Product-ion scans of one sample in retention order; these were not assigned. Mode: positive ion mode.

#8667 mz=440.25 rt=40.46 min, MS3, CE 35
moz=170.9875 height=4; moz=252.1031 height=7; moz=270.2026 height=12; moz=311.1086 height=7; moz=327.1940 height=4; moz=337.2282 height=18; moz=338.1594 height=4; moz=339.2836 height=3; moz=355.0690 height=7; moz=365.2512 height=35; moz=378.2870 height=5; moz=383.0955 height=28; moz=394.2749 height=26; moz=395.3151 height=7; moz=396.2354 height=10; moz=412.2814 height=65; moz=422.2190 height=100; moz=423.0775 height=6

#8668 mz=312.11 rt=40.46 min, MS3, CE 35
moz=198.9915 height=99; moz=267.1234 height=100

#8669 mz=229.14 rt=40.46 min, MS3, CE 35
moz=85.9635 height=3; moz=115.9137 height=100

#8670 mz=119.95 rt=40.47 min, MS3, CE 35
moz=92.8659 height=99; moz=102.9929 height=100

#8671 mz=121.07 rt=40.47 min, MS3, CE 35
moz=93.9716 height=100; moz=104.0590 height=53

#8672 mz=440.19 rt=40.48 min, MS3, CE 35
moz=135.9739 height=2; moz=249.1880 height=5; moz=277.1011 height=100; moz=395.1837 height=45; moz=412.2595 height=3; moz=422.2831 height=2

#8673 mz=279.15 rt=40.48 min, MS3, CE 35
moz=120.0048 height=100; moz=132.0044 height=5; moz=233.1352 height=22; moz=261.1795 height=13; moz=262.1486 height=8

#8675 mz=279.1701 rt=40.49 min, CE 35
moz=120.0176 height=100; moz=131.9992 height=5; moz=233.0740 height=29; moz=261.0518 height=17; moz=262.1967 height=4

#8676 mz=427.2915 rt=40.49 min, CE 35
moz=199.0098 height=11; moz=229.1290 height=34; moz=267.1525 height=13; moz=312.0881 height=100

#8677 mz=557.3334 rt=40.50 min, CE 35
moz=228.1338 height=5; moz=246.1045 height=4; moz=249.2244 height=4; moz=264.1462 height=3; moz=277.0652 height=27; moz=279.1213 height=62; moz=281.0981 height=75; moz=316.2267 height=21; moz=327.2180 height=4; moz=345.2706 height=10; moz=395.2068 height=11; moz=426.1429 height=4; moz=440.1419 height=100; moz=450.2307 height=5; moz=511.1028 height=7; moz=538.7231 height=8; moz=539.3455 height=48; moz=540.3536 height=3

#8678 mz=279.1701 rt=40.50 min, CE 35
moz=119.9518 height=100; moz=120.9970 height=37; moz=132.0403 height=4; moz=133.0072 height=2; moz=233.0749 height=22; moz=234.1225 height=20; moz=261.0694 height=9; moz=262.0533 height=12

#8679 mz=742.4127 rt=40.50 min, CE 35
moz=323.2219 height=3; moz=351.2695 height=10; moz=436.3412 height=14; moz=464.3497 height=100; moz=532.3379 height=6; moz=629.4366 height=13; moz=677.2365 height=6; moz=686.1935 height=7; moz=724.5718 height=3

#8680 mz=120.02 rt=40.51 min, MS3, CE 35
moz=54.7898 height=12; moz=92.0145 height=16; moz=93.0056 height=47; moz=103.0263 height=100

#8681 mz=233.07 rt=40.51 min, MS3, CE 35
moz=85.9287 height=7; moz=120.0117 height=100; moz=188.0937 height=6

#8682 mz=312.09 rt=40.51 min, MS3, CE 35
moz=171.0154 height=3; moz=199.0745 height=100; moz=267.1014 height=93

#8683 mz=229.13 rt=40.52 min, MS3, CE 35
moz=85.9763 height=5; moz=115.9836 height=100

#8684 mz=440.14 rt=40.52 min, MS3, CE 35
moz=185.0488 height=3; moz=249.2152 height=4; moz=277.0649 height=100; moz=395.1489 height=37; moz=412.2857 height=6; moz=422.2909 height=5; moz=423.4312 height=4

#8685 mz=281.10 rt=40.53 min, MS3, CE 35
moz=118.8614 height=2; moz=135.9625 height=100; moz=235.1549 height=35; moz=236.1252 height=7; moz=263.0432 height=10; moz=264.1293 height=89

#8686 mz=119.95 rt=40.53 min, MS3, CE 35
moz=92.9731 height=100; moz=103.0360 height=46

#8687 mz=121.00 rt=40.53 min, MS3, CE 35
moz=92.7902 height=100

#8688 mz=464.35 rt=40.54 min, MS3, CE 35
moz=252.1599 height=5; moz=323.4230 height=3; moz=350.5929 height=5; moz=351.2715 height=41; moz=367.2569 height=5; moz=395.3935 height=2; moz=436.3593 height=100; moz=446.3092 height=10

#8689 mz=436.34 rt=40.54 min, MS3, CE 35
moz=237.2106 height=6; moz=254.0322 height=4; moz=265.1874 height=5; moz=323.3344 height=25; moz=339.3356 height=3; moz=349.3937 height=3; moz=351.3091 height=100; moz=365.1909 height=4; moz=419.3750 height=2

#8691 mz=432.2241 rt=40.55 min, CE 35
moz=156.9616 height=6; moz=182.9533 height=8; moz=188.0415 height=8; moz=205.0974 height=22; moz=228.0496 height=34; moz=276.1121 height=100; moz=386.1830 height=5; moz=414.2212 height=40

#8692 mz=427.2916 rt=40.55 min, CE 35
moz=199.0610 height=10; moz=229.1115 height=32; moz=267.2207 height=14; moz=312.0899 height=100

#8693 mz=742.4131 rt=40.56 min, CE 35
moz=323.2983 height=3; moz=351.2597 height=11; moz=436.4464 height=16; moz=464.3231 height=100; moz=532.3674 height=6; moz=629.3544 height=13; moz=677.1918 height=2; moz=685.9797 height=2; moz=724.4008 height=3

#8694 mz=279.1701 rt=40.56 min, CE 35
moz=119.9811 height=100; moz=121.0231 height=46; moz=132.0546 height=5; moz=133.0972 height=2; moz=233.1421 height=23; moz=234.2021 height=29; moz=261.0559 height=8; moz=262.1099 height=17; moz=262.9749 height=3

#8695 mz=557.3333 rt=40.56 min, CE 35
moz=235.2048 height=2; moz=246.0724 height=2; moz=249.2018 height=5; moz=264.1451 height=3; moz=277.0704 height=30; moz=279.1461 height=37; moz=281.1068 height=84; moz=316.2104 height=6; moz=345.3298 height=5; moz=395.2260 height=10; moz=426.3048 height=3; moz=440.1501 height=100; moz=511.2565 height=6; moz=521.1693 height=2; moz=539.2996 height=46

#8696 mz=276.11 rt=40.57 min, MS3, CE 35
moz=187.1168 height=2; moz=188.1326 height=5; moz=205.0211 height=100; moz=230.1208 height=7; moz=258.1573 height=22

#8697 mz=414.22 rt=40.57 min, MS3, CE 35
moz=159.1032 height=5; moz=181.1296 height=6; moz=182.1248 height=8; moz=193.0483 height=35; moz=210.0789 height=4; moz=227.2438 height=4; moz=258.1223 height=14; moz=315.2523 height=5; moz=343.2743 height=9; moz=351.2908 height=12; moz=368.2971 height=4; moz=369.3718 height=14; moz=370.4873 height=4; moz=379.2478 height=19; moz=385.2547 height=35; moz=386.2459 height=57; moz=396.3313 height=16; moz=397.2607 height=100

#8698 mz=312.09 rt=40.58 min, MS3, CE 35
moz=198.9744 height=100; moz=213.1441 height=2; moz=267.1733 height=100

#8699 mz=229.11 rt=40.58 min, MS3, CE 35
moz=85.9856 height=4; moz=116.0122 height=100

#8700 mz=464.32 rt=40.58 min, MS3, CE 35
moz=252.0880 height=7; moz=323.3356 height=3; moz=350.4093 height=4; moz=351.3047 height=46; moz=365.2676 height=3; moz=367.2910 height=7; moz=436.3716 height=100; moz=446.3266 height=10

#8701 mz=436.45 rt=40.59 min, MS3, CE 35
moz=236.6517 height=2; moz=254.1229 height=6; moz=265.2297 height=8; moz=323.2826 height=28; moz=351.3412 height=100; moz=365.2276 height=3; moz=419.3187 height=10

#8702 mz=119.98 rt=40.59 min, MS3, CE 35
moz=92.6449 height=100; moz=103.1931 height=97

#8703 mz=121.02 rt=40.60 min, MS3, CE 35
moz=93.9523 height=43; moz=99.9460 height=100

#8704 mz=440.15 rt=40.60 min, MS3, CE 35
moz=136.0072 height=2; moz=249.0323 height=6; moz=277.0681 height=100; moz=395.1981 height=42; moz=422.2135 height=5

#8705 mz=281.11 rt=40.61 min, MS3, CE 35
moz=117.9695 height=2; moz=119.0052 height=2; moz=121.0953 height=2; moz=135.9561 height=100; moz=235.1685 height=25; moz=236.1609 height=7; moz=263.0834 height=16; moz=264.1488 height=94

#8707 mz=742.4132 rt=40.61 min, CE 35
moz=323.3186 height=4; moz=351.2056 height=9; moz=436.3495 height=16; moz=464.3165 height=100; moz=532.3911 height=6; moz=629.4838 height=13; moz=724.5825 height=2

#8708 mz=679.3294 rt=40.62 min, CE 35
moz=284.0137 height=7; moz=302.1855 height=19; moz=415.1713 height=15; moz=419.2595 height=9; moz=431.1282 height=17; moz=433.2718 height=60; moz=466.3464 height=82; moz=467.3466 height=23; moz=502.2255 height=9; moz=503.2453 height=7; moz=520.2924 height=21; moz=530.3068 height=35; moz=548.2323 height=100; moz=563.3804 height=57; moz=564.3423 height=14; moz=580.3963 height=19; moz=643.4650 height=9; moz=661.3417 height=59

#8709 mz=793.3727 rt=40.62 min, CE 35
moz=498.2876 height=5; moz=510.2430 height=7; moz=528.1140 height=17; moz=532.3442 height=11; moz=545.2451 height=9; moz=546.3317 height=8; moz=563.2144 height=22; moz=599.2503 height=5; moz=617.3782 height=11; moz=627.2622 height=13; moz=634.3805 height=6; moz=644.4241 height=20; moz=645.3175 height=73; moz=662.3083 height=100; moz=758.3478 height=11; moz=765.8827 height=5; moz=775.3027 height=34; moz=776.3316 height=9

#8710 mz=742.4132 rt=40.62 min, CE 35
moz=279.1635 height=3; moz=323.3248 height=4; moz=351.2436 height=11; moz=352.3174 height=6; moz=436.3600 height=17; moz=437.3553 height=7; moz=464.3209 height=100; moz=465.3186 height=55; moz=532.2844 height=7; moz=533.3656 height=4; moz=629.3383 height=12; moz=630.4743 height=10; moz=686.3311 height=2

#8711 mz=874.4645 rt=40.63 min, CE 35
moz=325.2514 height=5; moz=380.2554 height=7; moz=450.3840 height=32; moz=467.3406 height=6; moz=477.3036 height=12; moz=478.2761 height=31; moz=493.2897 height=12; moz=495.3745 height=100; moz=576.3556 height=11; moz=592.3804 height=6; moz=594.3579 height=7; moz=603.3806 height=7; moz=621.3071 height=11; moz=738.4184 height=9; moz=739.3441 height=16; moz=755.4341 height=47; moz=757.2774 height=19; moz=856.4208 height=22

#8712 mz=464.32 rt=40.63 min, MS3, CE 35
moz=252.1950 height=5; moz=323.3297 height=2; moz=339.1852 height=2; moz=351.2649 height=47; moz=365.3808 height=3; moz=367.2447 height=7; moz=375.0996 height=3; moz=395.2293 height=2; moz=420.3591 height=2; moz=436.4262 height=100; moz=446.3982 height=10

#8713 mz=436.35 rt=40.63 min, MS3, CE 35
moz=225.9907 height=2; moz=237.1016 height=5; moz=254.0937 height=7; moz=265.3122 height=4; moz=323.2354 height=25; moz=339.2906 height=3; moz=351.2206 height=100

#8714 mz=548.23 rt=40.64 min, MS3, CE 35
moz=286.0749 height=10; moz=302.1738 height=10; moz=320.2084 height=20; moz=355.1252 height=10; moz=365.1800 height=8; moz=382.9774 height=10; moz=401.1826 height=26; moz=403.3145 height=8; moz=413.0603 height=11; moz=431.1526 height=33; moz=484.1802 height=10; moz=485.4433 height=6; moz=501.9376 height=14; moz=502.5490 height=8; moz=503.3040 height=13; moz=512.2085 height=24; moz=520.3071 height=36; moz=530.2548 height=100

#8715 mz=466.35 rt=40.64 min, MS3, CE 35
moz=253.9932 height=6; moz=323.2832 height=15; moz=351.2184 height=100; moz=352.1139 height=4; moz=369.3341 height=15; moz=379.3381 height=2

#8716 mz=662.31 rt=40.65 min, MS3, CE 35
moz=244.0273 height=4; moz=383.2250 height=6; moz=416.1901 height=10; moz=490.3315 height=5; moz=498.1616 height=4; moz=510.1886 height=11; moz=515.1237 height=4; moz=516.2898 height=5; moz=528.2322 height=13; moz=530.2801 height=6; moz=545.1189 height=10; moz=546.4254 height=5; moz=617.2486 height=10; moz=626.2919 height=4; moz=627.2638 height=37; moz=634.3957 height=7; moz=644.3931 height=28; moz=645.3905 height=100

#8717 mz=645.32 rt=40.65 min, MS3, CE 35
moz=399.2272 height=10; moz=431.1359 height=6; moz=453.3126 height=7; moz=480.2820 height=14; moz=481.1597 height=10; moz=498.2838 height=12; moz=500.1630 height=7; moz=510.2785 height=39; moz=512.2473 height=6; moz=528.2188 height=58; moz=546.2786 height=58; moz=558.4496 height=7; moz=581.3226 height=14; moz=599.2427 height=38; moz=600.3315 height=26; moz=609.2774 height=13; moz=617.3657 height=62; moz=627.2358 height=100

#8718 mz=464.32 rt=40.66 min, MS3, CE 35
moz=252.0479 height=4; moz=323.3461 height=2; moz=339.2800 height=3; moz=350.5436 height=3; moz=351.3596 height=35; moz=365.3269 height=3; moz=367.3026 height=5; moz=420.2667 height=2; moz=436.3222 height=100; moz=446.3431 height=8

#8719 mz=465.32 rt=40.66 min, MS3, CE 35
moz=252.1963 height=3; moz=253.1597 height=5; moz=324.1625 height=2; moz=351.2016 height=13; moz=352.3098 height=33; moz=368.2486 height=4; moz=436.3755 height=9; moz=437.3203 height=100; moz=447.3759 height=10

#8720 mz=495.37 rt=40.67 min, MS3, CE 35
moz=169.1625 height=3; moz=197.1273 height=3; moz=226.0809 height=3; moz=325.2600 height=23; moz=339.1872 height=19; moz=367.2059 height=34; moz=378.2422 height=2; moz=379.3108 height=4; moz=426.5121 height=2; moz=450.2383 height=57; moz=467.4265 height=8; moz=477.2495 height=32; moz=478.3251 height=100

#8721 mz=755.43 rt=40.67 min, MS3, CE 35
moz=457.0223 height=10; moz=485.0004 height=9; moz=486.5000 height=9; moz=495.1619 height=12; moz=514.3561 height=52; moz=542.1741 height=45; moz=545.6511 height=7; moz=627.5245 height=12; moz=640.6188 height=11; moz=642.2982 height=26; moz=658.2979 height=7; moz=666.1212 height=9; moz=710.3494 height=33; moz=711.6653 height=7; moz=720.2820 height=10; moz=727.5361 height=77; moz=737.4478 height=70; moz=738.4749 height=100

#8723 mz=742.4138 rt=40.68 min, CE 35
moz=279.1222 height=4; moz=323.1814 height=3; moz=324.2596 height=3; moz=351.1974 height=14; moz=352.2914 height=6; moz=436.3481 height=17; moz=437.3566 height=14; moz=464.3337 height=100; moz=465.3257 height=79; moz=532.3190 height=6; moz=533.3743 height=6; moz=629.4199 height=11; moz=630.4510 height=15; moz=725.4824 height=3

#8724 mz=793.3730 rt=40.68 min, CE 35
moz=383.1528 height=5; moz=510.2631 height=7; moz=528.2923 height=15; moz=532.3452 height=12; moz=545.2101 height=10; moz=546.2598 height=9; moz=563.3414 height=21; moz=599.2122 height=8; moz=617.2805 height=9; moz=627.3003 height=20; moz=634.4240 height=6; moz=644.4177 height=23; moz=645.3782 height=70; moz=662.2934 height=100; moz=757.1618 height=6; moz=758.3339 height=13; moz=775.2354 height=34; moz=776.2958 height=13

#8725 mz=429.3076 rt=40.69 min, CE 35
moz=199.0517 height=9; moz=203.0739 height=69; moz=227.0526 height=48; moz=229.0513 height=3; moz=230.1179 height=4; moz=280.1878 height=3; moz=295.1214 height=15; moz=296.2922 height=3; moz=298.1652 height=8; moz=312.1975 height=7; moz=313.1671 height=18; moz=314.1182 height=6; moz=316.1795 height=2; moz=340.1818 height=100; moz=411.2552 height=15; moz=412.2924 height=6

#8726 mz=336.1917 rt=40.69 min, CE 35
moz=120.0181 height=14; moz=142.0787 height=9; moz=142.9996 height=3; moz=166.0251 height=100; moz=171.0289 height=60; moz=204.9239 height=4; moz=223.1054 height=41; moz=273.1081 height=6; moz=291.1418 height=40; moz=318.0673 height=17

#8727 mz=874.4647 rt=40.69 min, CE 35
moz=325.1682 height=7; moz=367.2259 height=5; moz=450.2184 height=29; moz=467.3929 height=7; moz=478.3008 height=24; moz=493.4000 height=14; moz=495.2850 height=100; moz=576.2394 height=10; moz=592.4009 height=8; moz=594.3856 height=8; moz=603.2554 height=5; moz=621.2212 height=8; moz=721.2791 height=5; moz=738.3878 height=9; moz=739.2773 height=19; moz=755.4340 height=46; moz=757.1590 height=25; moz=856.4720 height=23

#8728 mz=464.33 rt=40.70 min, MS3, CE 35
moz=252.1393 height=6; moz=323.2805 height=2; moz=351.2575 height=43; moz=365.3394 height=3; moz=367.4662 height=5; moz=375.3111 height=2; moz=420.4101 height=2; moz=436.3294 height=100; moz=446.3864 height=10

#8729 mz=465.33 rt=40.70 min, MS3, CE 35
moz=252.1216 height=5; moz=253.0919 height=3; moz=351.1558 height=15; moz=352.2895 height=36; moz=366.3392 height=3; moz=368.2590 height=5; moz=396.1756 height=3; moz=437.3481 height=100; moz=447.1955 height=10

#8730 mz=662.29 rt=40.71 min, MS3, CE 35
moz=383.2268 height=4; moz=416.3245 height=11; moz=473.2189 height=3; moz=490.2128 height=11; moz=510.4137 height=9; moz=527.4649 height=3; moz=528.2259 height=12; moz=530.2475 height=6; moz=545.2774 height=6; moz=546.1703 height=3; moz=599.1649 height=4; moz=600.2155 height=3; moz=616.3513 height=5; moz=617.3283 height=10; moz=627.2581 height=20; moz=634.3019 height=4; moz=644.2086 height=24; moz=645.2302 height=100

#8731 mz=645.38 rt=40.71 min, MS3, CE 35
moz=411.2863 height=10; moz=453.3181 height=11; moz=470.2047 height=5; moz=481.2041 height=15; moz=498.1720 height=9; moz=500.3647 height=6; moz=501.3914 height=7; moz=510.1574 height=29; moz=528.1207 height=69; moz=529.9768 height=9; moz=546.2187 height=35; moz=558.2767 height=8; moz=581.3892 height=12; moz=599.2471 height=26; moz=600.2034 height=20; moz=609.2527 height=11; moz=617.3348 height=59; moz=627.2837 height=100

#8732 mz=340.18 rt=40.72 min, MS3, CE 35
moz=199.1867 height=3; moz=227.0977 height=100; moz=295.2377 height=54

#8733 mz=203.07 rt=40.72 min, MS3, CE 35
moz=86.0124 height=100; moz=174.7675 height=9; moz=185.1900 height=4

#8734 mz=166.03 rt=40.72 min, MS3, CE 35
moz=120.0110 height=100; moz=148.9466 height=12

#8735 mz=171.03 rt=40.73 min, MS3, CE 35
moz=85.9633 height=78; moz=114.7536 height=4; moz=143.0055 height=100

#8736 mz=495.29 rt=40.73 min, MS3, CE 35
moz=224.2522 height=3; moz=254.2373 height=3; moz=281.0634 height=3; moz=299.1800 height=3; moz=307.2564 height=2; moz=325.3347 height=40; moz=339.3272 height=24; moz=367.3217 height=26; moz=378.9520 height=3; moz=382.2751 height=5; moz=383.9460 height=2; moz=408.5477 height=6; moz=426.4110 height=4; moz=432.0857 height=3; moz=450.2314 height=40; moz=467.2517 height=6; moz=477.4306 height=52; moz=478.3200 height=100

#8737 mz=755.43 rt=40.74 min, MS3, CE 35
moz=382.3360 height=18; moz=484.5251 height=37; moz=485.3742 height=18; moz=486.3580 height=24; moz=514.4268 height=30; moz=531.3202 height=14; moz=535.3475 height=13; moz=542.1619 height=47; moz=613.4404 height=13; moz=626.3591 height=17; moz=639.3188 height=34; moz=642.3732 height=23; moz=644.5688 height=11; moz=710.0154 height=21; moz=720.7355 height=30; moz=727.4357 height=51; moz=737.2770 height=63; moz=738.4808 height=100

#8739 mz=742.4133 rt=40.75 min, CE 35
moz=279.1774 height=2; moz=323.3406 height=4; moz=351.2308 height=10; moz=352.3063 height=4; moz=436.3719 height=15; moz=437.3643 height=8; moz=464.3395 height=100; moz=465.4005 height=50; moz=532.3102 height=7; moz=533.2975 height=4; moz=629.4054 height=10; moz=630.5038 height=10; moz=725.4443 height=3

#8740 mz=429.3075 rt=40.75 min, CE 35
moz=199.0621 height=10; moz=203.0844 height=69; moz=227.0859 height=56; moz=280.1967 height=2; moz=295.1273 height=19; moz=298.1105 height=9; moz=312.0679 height=2; moz=313.0977 height=9; moz=314.1901 height=3; moz=316.2070 height=3; moz=340.2211 height=100; moz=383.3412 height=2; moz=411.2442 height=10; moz=412.3620 height=3

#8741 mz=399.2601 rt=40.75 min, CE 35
moz=190.1533 height=3; moz=229.1477 height=100; moz=268.1429 height=2; moz=286.2579 height=6; moz=353.1314 height=12; moz=381.2832 height=19

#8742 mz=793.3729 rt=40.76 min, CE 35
moz=391.1849 height=5; moz=510.2017 height=6; moz=528.3104 height=14; moz=532.3229 height=8; moz=545.0807 height=8; moz=546.3051 height=10; moz=563.3285 height=21; moz=617.3400 height=8; moz=627.3199 height=15; moz=634.2768 height=6; moz=644.3557 height=16; moz=645.3536 height=76; moz=662.2888 height=100; moz=758.3751 height=9; moz=765.8699 height=5; moz=774.7162 height=12; moz=775.3919 height=19; moz=776.4947 height=9

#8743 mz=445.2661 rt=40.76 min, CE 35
moz=157.0878 height=5; moz=184.9474 height=34; moz=197.1904 height=8; moz=225.0587 height=6; moz=233.1404 height=5; moz=243.1735 height=98; moz=261.0598 height=100; moz=296.1809 height=2; moz=314.2068 height=93; moz=328.2761 height=4; moz=399.2936 height=6; moz=409.2375 height=4; moz=427.3121 height=71; moz=435.3769 height=3; moz=436.1473 height=3

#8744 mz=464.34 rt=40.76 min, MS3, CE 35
moz=252.2289 height=6; moz=254.0214 height=2; moz=323.2798 height=2; moz=339.2832 height=2; moz=350.5500 height=4; moz=351.3130 height=35; moz=367.3210 height=6; moz=420.4474 height=2; moz=436.3479 height=100; moz=446.3990 height=12

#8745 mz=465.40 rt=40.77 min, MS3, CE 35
moz=253.3166 height=4; moz=351.2802 height=14; moz=352.2586 height=36; moz=366.2789 height=2; moz=367.6055 height=2; moz=368.3633 height=6; moz=421.4137 height=2; moz=436.7522 height=15; moz=437.3725 height=100; moz=447.3762 height=11

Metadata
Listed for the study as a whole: food metagenome, blank sample
MS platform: LTQ-FT (Thermo Fisher Scientific)
Sample: organism: food metagenome; food: Natto
Data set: Untargeted metabolome analysis of foods using LC-MS (1)
